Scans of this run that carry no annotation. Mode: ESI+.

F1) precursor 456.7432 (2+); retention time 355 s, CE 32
70.0651 = 107; 86.0965 = 402; 110.0714 = 471; 129.1024 = 158; 201.1236 = 999; 229.1201 = 134; 266.1619 = 111; 342.6898 = 118; 456.7440 = 322; 684.3685 = 215

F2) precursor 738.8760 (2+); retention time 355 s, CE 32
110.0717 = 47; 120.0809 = 120; 129.1024 = 71; 145.0982 = 34; 238.1183 = 49; 612.8170 = 49; 686.3555 = 40; 729.8858 = 28; 738.8779 = 999; 892.4437 = 27

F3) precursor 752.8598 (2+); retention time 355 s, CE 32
110.0715 = 38; 728.8572 = 27; 729.3448 = 26; 735.3354 = 29; 737.8577 = 75; 738.3431 = 44; 743.8583 = 83; 744.3487 = 101; 744.8273 = 29; 752.8623 = 999

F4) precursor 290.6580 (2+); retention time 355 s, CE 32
56.0500 = 114; 70.0654 = 288; 84.0443 = 542; 85.0286 = 683; 110.0715 = 999; 116.0707 = 438; 145.0507 = 162; 218.8687 = 215; 338.1819 = 171; 453.2502 = 144

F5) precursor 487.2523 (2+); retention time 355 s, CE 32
70.0652 = 133; 84.0445 = 67; 84.0808 = 160; 106.0500 = 327; 120.0809 = 999; 129.1024 = 345; 253.1180 = 71; 604.8237 = 247; 605.3208 = 86; 678.3582 = 112

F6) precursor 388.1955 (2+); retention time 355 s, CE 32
72.0808 = 273; 87.0552 = 250; 102.0550 = 215; 129.1022 = 319; 133.0610 = 999; 187.0721 = 246; 203.1041 = 309; 204.0983 = 193; 231.0978 = 456; 360.1441 = 227

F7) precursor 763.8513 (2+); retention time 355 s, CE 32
393.1849 = 349; 733.8449 = 485; 734.3381 = 339; 739.8475 = 425; 740.3358 = 378; 746.3510 = 541; 748.8513 = 999; 749.3392 = 733; 754.8498 = 801; 755.3440 = 720

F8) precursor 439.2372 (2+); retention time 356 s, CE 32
84.0811 = 140; 86.0961 = 135; 88.0391 = 89; 110.0713 = 999; 129.1020 = 197; 136.0760 = 74; 201.1234 = 185; 430.2284 = 74; 439.2383 = 777; 740.4083 = 155

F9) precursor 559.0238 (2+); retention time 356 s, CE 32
84.0446 = 312; 84.0811 = 285; 86.0965 = 472; 110.0715 = 999; 120.0811 = 457; 129.1024 = 456; 548.0248 = 640; 548.2740 = 765; 548.5238 = 314; 659.3297 = 312

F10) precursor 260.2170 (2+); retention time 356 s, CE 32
58.0656 = 220; 84.0808 = 457; 112.1120 = 400; 129.1035 = 102; 214.1694 = 113; 242.6994 = 122; 251.7036 = 942; 252.2057 = 255; 260.2189 = 999; 391.2954 = 310

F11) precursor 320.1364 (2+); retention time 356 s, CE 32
84.0444 = 124; 84.0806 = 124; 86.0965 = 476; 232.5764 = 139; 289.1207 = 115; 290.0451 = 153; 298.1237 = 917; 298.6246 = 223; 311.1317 = 196; 320.1367 = 999

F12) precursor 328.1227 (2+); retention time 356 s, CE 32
84.0443 = 603; 84.0808 = 279; 86.0964 = 999; 132.1015 = 224; 294.0540 = 284; 297.1043 = 277; 306.1092 = 758; 306.6093 = 210; 312.0639 = 654; 328.1219 = 199

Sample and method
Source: Homo sapiens
Instrument: Thermo Q Exactive HF-X Orbitrap
Birth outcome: Not-live birth
Clinical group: normal semen quality
Material: seminal plasma
Sample: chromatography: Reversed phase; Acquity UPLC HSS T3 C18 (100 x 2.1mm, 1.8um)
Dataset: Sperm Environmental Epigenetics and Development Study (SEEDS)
